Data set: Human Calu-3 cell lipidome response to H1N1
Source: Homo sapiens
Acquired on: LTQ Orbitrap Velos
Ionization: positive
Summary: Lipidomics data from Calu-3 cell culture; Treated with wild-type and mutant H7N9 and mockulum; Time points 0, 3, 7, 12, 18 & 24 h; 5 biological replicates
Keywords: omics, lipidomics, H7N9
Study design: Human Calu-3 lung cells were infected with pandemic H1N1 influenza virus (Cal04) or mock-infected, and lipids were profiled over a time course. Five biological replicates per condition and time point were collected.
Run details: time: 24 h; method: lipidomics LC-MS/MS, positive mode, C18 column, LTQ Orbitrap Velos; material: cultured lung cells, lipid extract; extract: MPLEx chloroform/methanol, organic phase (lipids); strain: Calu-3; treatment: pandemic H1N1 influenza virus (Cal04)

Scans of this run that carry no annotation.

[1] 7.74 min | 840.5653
(109.0993 7); (110.0198 7); (120.9647 38); (138.0208 5); (167.8012 5); (192.8401 6); (207.9955 100); (338.2945 6); (370.1398 6); (385.7397 6); (454.9918 7); (513.7751 8); (591.5120 5); (633.5682 14); (684.3803 6); (711.1511 7); (749.4072 6); (782.6221 7)

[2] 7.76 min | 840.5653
(208.0083 10); (383.2749 2); (503.2774 3); (528.3468 3); (558.4864 3); (569.2150 3); (632.5688 5); (633.6448 21); (655.6033 100); (673.5818 5); (726.8434 4); (742.6323 18); (753.5421 24); (782.9347 3); (802.4622 5); (822.4636 5); (823.3529 4)

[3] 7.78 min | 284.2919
(108.0016 6); (140.1767 5); (211.2462 4); (218.2780 9); (220.1708 5); (221.2317 9); (223.0369 5); (223.9526 10); (228.0291 8); (237.1460 7); (238.9857 15); (247.2788 9); (248.2466 19); (249.2018 7); (252.0963 18); (266.2153 87); (267.1322 100); (268.0580 16)

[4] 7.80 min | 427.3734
(101.0586 54); (111.0428 100); (123.0417 3); (129.0531 75); (147.0634 4); (164.9180 4); (168.9278 2); (222.7895 2); (255.0508 2); (269.2072 6); (297.0009 2); (312.6848 2); (318.8515 3); (321.4004 2); (324.9885 2); (333.3610 2); (338.3871 2)

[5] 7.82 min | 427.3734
(111.0710 3); (129.0672 12); (141.1379 2); (269.1509 100); (287.1658 26); (315.2179 2); (367.2222 4); (409.1356 5); (410.2655 5)

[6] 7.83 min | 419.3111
(115.9999 7); (117.0679 10); (149.0215 100); (153.8665 6); (172.9088 7); (245.0901 14); (292.9753 8); (402.3034 9)

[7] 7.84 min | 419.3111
(71.0468 7); (85.0726 6); (127.1469 51); (148.9284 13); (265.1898 4); (275.1006 100); (293.0956 44); (297.1581 4); (329.0172 3); (347.1020 3); (357.0316 3); (358.2036 4); (359.0580 7); (361.2417 9); (374.7456 5); (391.4334 6); (400.9861 21); (402.2817 8)

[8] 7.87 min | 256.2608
(161.0568 11); (167.1653 5); (169.0782 6); (187.1848 6); (196.0428 10); (197.1391 10); (210.2479 4); (211.2658 6); (212.0508 6); (214.1808 4); (215.0055 9); (215.8719 7); (220.2469 11); (221.1330 15); (225.2152 4); (238.1423 92); (239.0921 100); (240.0285 26)

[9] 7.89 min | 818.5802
(633.6371 100); (634.6205 3); (720.5012 4); (729.4430 7); (731.5706 13); (733.2184 2); (756.1780 5); (783.3584 32); (800.5133 13); (803.5413 2)

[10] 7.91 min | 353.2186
(162.0761 98); (190.0461 4); (243.1348 2); (244.1192 20); (293.1819 3); (294.1525 4); (312.0717 3); (317.3365 2); (322.2211 8); (335.1975 100); (336.3025 3)

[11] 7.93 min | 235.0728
(105.0484 8); (106.0680 2); (147.0257 3); (151.1749 6); (156.9296 4); (165.0446 3); (173.1859 3); (175.1304 16); (176.0270 3); (189.1946 5); (191.1233 12); (193.0007 100); (207.2312 10); (217.0824 86); (217.9833 7)

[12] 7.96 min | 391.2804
(113.0471 28); (148.9191 87); (166.9284 19); (261.0581 24); (279.0726 100); (373.2343 4); (374.1284 2)

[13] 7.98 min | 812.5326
(207.8708 99); (261.1292 2); (341.0650 5); (454.1931 5); (528.4059 6); (558.3682 2); (605.5459 100); (627.5347 85); (645.5508 12); (714.6664 42); (725.4844 96); (726.3979 6); (752.5035 4); (782.6125 2); (790.9211 3); (795.2169 7); (806.8651 4)

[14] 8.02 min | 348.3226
(135.9899 4); (228.1974 7); (229.1871 3); (256.2749 21); (257.1849 5); (259.1785 4); (273.0499 4); (288.1697 6); (290.1204 4); (292.1867 4); (302.2594 3); (303.1953 8); (304.1573 6); (305.0526 4); (313.1873 5); (330.2339 25); (331.2153 24); (348.3217 100)

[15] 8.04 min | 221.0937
(83.0583 4); (105.0794 12); (125.1477 2); (137.1759 7); (139.0377 5); (157.9407 5); (161.1118 11); (162.0084 4); (165.1851 3); (175.1843 17); (177.1462 3); (180.0272 11); (190.9606 2); (193.1541 5); (203.2167 100); (204.9113 4)

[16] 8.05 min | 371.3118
(101.0587 22); (105.0323 4); (111.0427 52); (116.9667 20); (129.0530 44); (133.0838 3); (138.9908 6); (147.0631 7); (149.0426 4); (195.0335 100); (268.2602 38); (268.9457 7); (269.1268 14); (285.0072 9); (310.9927 6); (329.0022 4); (355.0641 4); (361.9567 5)

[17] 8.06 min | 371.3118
(111.0104 3); (128.9725 24); (146.9991 24); (241.1048 34); (259.1509 100); (268.1797 14); (325.2065 3); (329.0127 7); (353.1815 10); (354.2324 5); (355.0688 26); (356.3244 2)

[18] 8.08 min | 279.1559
(95.0844 15); (105.0326 30); (109.0999 23); (135.1147 12); (142.0373 16); (143.0447 18); (149.0214 100); (149.0932 9); (159.1141 10); (173.1288 10); (233.0910 10); (243.2088 15); (247.0701 30); (255.9117 14); (261.0882 31); (261.1310 11); (261.1791 22); (261.2172 33)

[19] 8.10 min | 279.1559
(123.0776 3); (148.9794 19); (153.1842 5); (163.1644 3); (167.1068 20); (178.9537 4); (201.2291 3); (205.1092 100); (206.9777 4); (211.2272 4); (219.2043 7); (223.1603 4); (233.1127 10); (237.2141 4); (243.2136 17); (247.1652 5); (261.2224 74); (262.1451 5)

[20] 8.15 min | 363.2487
(99.1307 36); (148.9865 24); (195.1572 3); (247.0707 100); (261.1827 2); (265.0635 22); (278.7353 2); (303.1414 11); (305.0850 7); (318.3401 4); (319.9524 2); (320.9654 3); (321.9651 3); (327.2925 4); (328.1551 3); (345.1471 23); (346.0136 6); (354.8173 2)

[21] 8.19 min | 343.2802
(105.0323 36); (120.9806 6); (121.0268 9); (138.9910 10); (143.0080 5); (164.9201 6); (207.0303 6); (216.9760 5); (229.9205 10); (239.0117 8); (240.2290 75); (265.9354 6); (302.9782 5); (316.0905 8); (320.8525 26); (320.9908 100); (329.0641 6); (330.9864 15)

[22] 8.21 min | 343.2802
(101.0349 11); (119.0314 24); (197.0876 13); (207.0952 9); (211.0877 9); (223.1348 11); (229.1937 7); (231.1111 73); (240.1701 87); (243.0226 32); (255.1369 15); (269.0503 10); (283.0848 11); (301.0984 9); (312.9387 12); (325.1757 100); (326.1380 22); (326.8290 10)

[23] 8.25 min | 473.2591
(249.3135 17); (273.0302 15); (379.2726 15); (388.0484 32); (395.1649 18); (409.1760 14); (411.1703 13); (412.8236 26); (414.0870 20); (415.4242 42); (417.3719 19); (437.2306 25); (441.2999 14); (442.8456 15); (455.1109 100); (456.2256 18); (461.9316 15); (473.2644 39)

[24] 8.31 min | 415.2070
(90.9993 3); (118.9900 100); (126.9430 5); (133.0147 6); (217.0149 3); (247.1081 4); (259.1055 3); (277.1086 6); (279.0631 9); (295.0977 29); (297.1505 2); (299.1298 3); (354.1253 2); (379.0855 2); (397.0703 13); (398.1681 5)

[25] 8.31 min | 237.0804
(105.0324 2); (116.9667 100); (134.9770 12); (152.9873 3); (191.0833 7); (195.0337 99); (209.0934 6); (219.0776 3); (227.9224 4)

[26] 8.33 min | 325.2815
(91.0534 1); (98.0951 2); (100.1109 9); (105.0323 15); (180.1725 2); (205.0985 6); (208.1668 52); (221.0931 2); (226.1770 48); (233.1616 2); (265.9854 2); (278.8106 1); (308.2547 48); (316.8547 2); (325.2810 100)

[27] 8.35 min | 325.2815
(105.0513 4); (205.0921 14); (208.1413 24); (211.0848 3); (219.1315 2); (221.1304 4); (226.1196 13); (247.1326 2); (264.9543 3); (279.2299 3); (307.2356 23); (308.2025 100)

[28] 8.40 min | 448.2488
(112.9621 18); (301.1487 10); (359.1576 4); (363.1417 2); (385.2053 3); (388.1355 2); (430.0389 9); (431.1665 100); (432.2015 2)

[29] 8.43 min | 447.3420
(99.1357 13); (141.1397 69); (149.0186 17); (289.1685 100); (307.1830 45); (341.1018 11); (362.0292 11); (374.8813 15); (383.8004 19); (386.1479 13); (387.0434 21); (399.2128 18); (412.1901 13); (429.1898 92); (430.2006 50); (431.0776 42); (438.2455 16); (438.8940 16)

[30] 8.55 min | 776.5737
(184.1396 6); (407.3101 7); (462.3647 6); (534.4326 5); (582.9592 5); (590.9924 12); (591.6719 100); (646.8680 5); (678.8278 5); (691.0728 10); (705.2727 6); (716.6685 5); (732.7072 14); (746.3379 6); (754.8994 7); (758.8898 7); (759.5975 6); (767.6050 8)

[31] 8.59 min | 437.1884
(210.9888 9); (212.1100 4); (212.8893 5); (285.1455 6); (294.1769 4); (297.0691 4); (303.1821 9); (315.2027 4); (322.9440 53); (323.8609 3); (324.8997 100); (337.0964 5); (357.1876 3); (376.9208 7); (392.3440 8); (393.3093 5); (419.2404 35); (420.2480 20)

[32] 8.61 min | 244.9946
(111.0959 25); (116.9647 12); (135.1073 13); (143.1313 16); (147.0360 85); (165.1088 11); (171.1095 10); (175.1366 15); (180.8066 11); (183.1038 14); (186.9422 21); (200.1389 18); (203.1562 10); (204.0316 10); (213.1489 36); (227.2070 100); (228.0405 20); (231.1373 10)

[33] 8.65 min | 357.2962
(105.0324 11); (115.0377 48); (133.0481 3); (185.0100 2); (209.9111 2); (227.9226 15); (237.9179 5); (267.9646 30); (276.8123 3); (287.0020 4); (297.1347 5); (298.8433 5); (315.1433 8); (316.8545 100); (317.8570 5); (326.8496 28); (327.8515 2)

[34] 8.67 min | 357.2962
(113.1055 15); (115.0122 36); (132.9795 28); (227.1613 20); (235.2063 3); (237.1636 2); (245.1142 100); (269.1984 2); (275.1222 2); (297.1256 14); (311.1317 3); (316.1252 3); (322.1939 3); (325.2184 2); (339.1803 33); (340.1889 10); (341.0626 12); (348.9740 5)

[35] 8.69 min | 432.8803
(208.9850 7); (210.9047 10); (318.8804 12); (320.9294 100); (322.8953 74); (377.1198 3); (415.3877 6)

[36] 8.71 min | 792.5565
(177.0750 5); (385.3423 5); (510.3948 6); (560.1974 6); (603.9393 9); (605.5326 19); (606.7845 23); (607.6138 100); (608.4515 4); (669.6104 7); (694.5371 7); (702.3893 5); (705.5869 25); (707.2611 4); (721.1523 4); (765.7072 7); (774.3566 11); (775.3114 14)

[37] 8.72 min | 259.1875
(107.0825 27); (144.8702 28); (159.1149 33); (175.1092 81); (184.1677 60); (198.1835 41); (203.0585 100); (216.9089 50); (241.1574 61)

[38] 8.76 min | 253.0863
(105.0323 34); (108.9253 4); (116.9666 4); (121.0634 10); (131.0840 3); (133.0633 100); (168.9820 7); (229.9207 18); (235.1088 9); (239.9160 7)

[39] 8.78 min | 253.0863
(105.0571 6); (109.0962 3); (121.0525 5); (132.9664 19); (151.0495 8); (155.0734 4); (175.0719 5); (177.0408 4); (192.9692 25); (194.9611 26); (197.0896 7); (207.2050 9); (209.1367 3); (210.8817 29); (217.1594 20); (221.0657 8); (225.1563 5); (235.1042 100)

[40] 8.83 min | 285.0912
(111.0959 4); (170.0928 4); (187.1173 4); (193.2139 5); (197.1006 4); (211.2319 10); (225.1561 16); (227.1350 7); (229.0698 9); (230.1043 4); (239.1457 25); (241.0250 8); (243.1766 5); (249.2352 9); (251.0934 5); (253.2713 8); (267.1659 100); (268.0604 22)

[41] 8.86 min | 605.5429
(93.0688 8); (95.0845 71); (97.1001 39); (107.0842 8); (109.0999 47); (111.1156 22); (121.0997 32); (123.1154 26); (135.1151 33); (137.1308 12); (149.1307 16); (151.1459 8); (163.1460 5); (165.1621 6); (247.2390 13); (265.2495 30); (267.2654 10); (605.5426 100)

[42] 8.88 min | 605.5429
(247.2691 46); (265.3222 100); (267.2552 50); (403.0757 27); (431.1481 28); (437.6967 27); (507.4125 23); (531.2128 37); (542.7972 29); (544.1605 27); (545.1003 82); (546.1184 55); (547.2262 63); (561.8703 72); (562.7672 28); (569.2017 45); (587.4604 98); (588.3498 62)

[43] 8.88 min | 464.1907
(115.9754 21); (171.1356 100); (193.1428 21); (210.7942 20); (335.0011 31); (383.8611 24); (391.0919 41); (408.1017 69); (454.9474 21)

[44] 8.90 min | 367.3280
(105.0323 2); (128.9529 2); (141.0565 2); (143.1455 2); (148.8712 1); (153.9269 2); (180.1574 2); (247.0715 3); (252.7162 2); (290.3599 2); (310.7597 2); (313.9252 2); (335.2103 2); (337.7217 2); (349.3157 11); (358.6825 2); (361.0356 2); (367.3266 100)

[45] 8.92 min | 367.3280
(117.0580 4); (175.0976 6); (251.2145 5); (261.1010 4); (267.2102 4); (269.3333 4); (305.2092 4); (307.1303 9); (308.9917 100); (310.0656 6); (321.3593 4); (324.8549 4); (331.2211 3); (335.2074 5); (340.1180 44); (349.2636 53); (350.3342 7); (358.7668 5)

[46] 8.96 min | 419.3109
(127.1286 55); (149.0169 17); (265.1242 2); (275.0486 100); (283.1374 2); (293.1519 50); (297.1349 2); (331.2279 2); (358.9379 8); (359.9985 2); (363.3036 3); (373.2829 2); (376.2127 2); (383.3643 5); (391.8825 5); (401.2031 25); (402.1300 5)

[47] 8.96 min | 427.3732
(101.0587 48); (111.0429 100); (129.0532 58); (147.0635 6); (269.2084 7); (318.8521 3); (409.2234 9)

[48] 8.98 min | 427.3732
(111.0748 5); (128.9994 11); (141.0834 4); (269.1079 100); (287.2380 22); (315.1840 2); (367.1533 5); (409.1846 7); (410.2463 4)

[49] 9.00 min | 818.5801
(485.3405 2); (499.4343 2); (542.3691 2); (543.3940 2); (581.5447 3); (589.6022 3); (611.6811 2); (633.6552 100); (634.7297 3); (729.3180 4); (731.4233 21); (732.0492 3); (755.1740 2); (772.3787 2); (782.2867 5); (783.3025 36); (800.4734 3); (801.3252 6)

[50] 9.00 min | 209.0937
(103.0532 8); (105.0324 15); (131.0477 85); (181.0990 5); (191.0832 7); (209.0935 100)

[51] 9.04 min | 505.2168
(385.2417 21); (417.3327 19); (420.0985 18); (445.3017 48); (447.1804 16); (448.2866 16); (449.1981 29); (460.7257 43); (461.8208 26); (462.5148 20); (463.9738 14); (475.0926 15); (484.3747 15); (486.8636 42); (487.5666 26); (488.4297 100); (489.0607 19); (497.0044 23)

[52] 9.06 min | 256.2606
(109.0474 6); (129.0375 4); (130.9975 6); (137.0421 4); (157.0984 4); (159.0566 24); (169.1046 8); (171.0019 4); (196.1108 5); (197.0291 8); (203.1918 27); (210.0448 6); (214.0327 8); (215.0619 4); (220.2770 4); (221.2005 56); (238.1230 78); (239.0612 100)

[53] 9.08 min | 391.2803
(149.0217 100); (161.0344 4); (167.0322 13); (335.0406 27)

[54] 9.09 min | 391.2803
(71.0807 6); (113.0491 23); (148.9316 85); (166.9529 18); (261.0307 24); (279.0698 100); (334.9775 2); (373.1122 7); (374.1868 3)

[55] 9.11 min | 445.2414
(139.0854 6); (195.1333 3); (221.0298 4); (237.1417 3); (248.1765 3); (315.1783 3); (341.0664 12); (385.2294 16); (389.3548 4); (400.3835 4); (401.8028 11); (405.8924 8); (409.0867 8); (413.3685 5); (427.3043 29); (428.3062 15); (429.0999 100); (436.9581 18)

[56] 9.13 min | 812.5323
(207.9149 70); (454.2529 9); (605.6024 100); (627.5606 81); (641.0284 2); (645.5627 6); (692.5144 2); (714.5887 37); (725.6548 65); (794.2031 2)

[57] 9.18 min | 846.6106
(207.9951 5); (562.2618 7); (564.2636 15); (576.1192 4); (590.3926 4); (605.5867 22); (660.7448 6); (661.6815 100); (679.4924 7); (748.5465 4); (759.4789 16); (786.6863 5); (791.0175 4); (810.8112 3); (813.4829 4); (823.9924 10); (826.7435 4); (828.2546 7)

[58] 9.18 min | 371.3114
(93.0093 3); (101.0586 18); (105.0322 5); (111.0428 36); (116.9666 23); (129.0531 38); (138.9912 4); (147.0632 7); (151.0386 2); (195.0336 100); (196.0364 3); (268.2601 26); (268.9480 6); (285.0061 7); (310.9927 7); (329.0031 5); (355.0648 5); (361.9579 5)

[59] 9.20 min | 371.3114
(111.0821 4); (129.0393 26); (147.0033 22); (241.1244 36); (259.1573 100); (268.3133 12); (311.0195 4); (329.0734 6); (329.9480 2); (353.1764 12); (354.3014 4); (355.0779 29)

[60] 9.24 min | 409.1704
(205.1777 12); (208.0538 10); (223.1568 14); (234.9424 10); (251.0336 13); (287.0880 11); (310.0473 11); (319.1308 14); (321.1070 16); (325.0563 12); (346.1303 14); (348.9275 20); (350.7010 14); (351.3196 15); (364.7455 17); (373.2380 10); (391.2596 100); (392.3065 30)
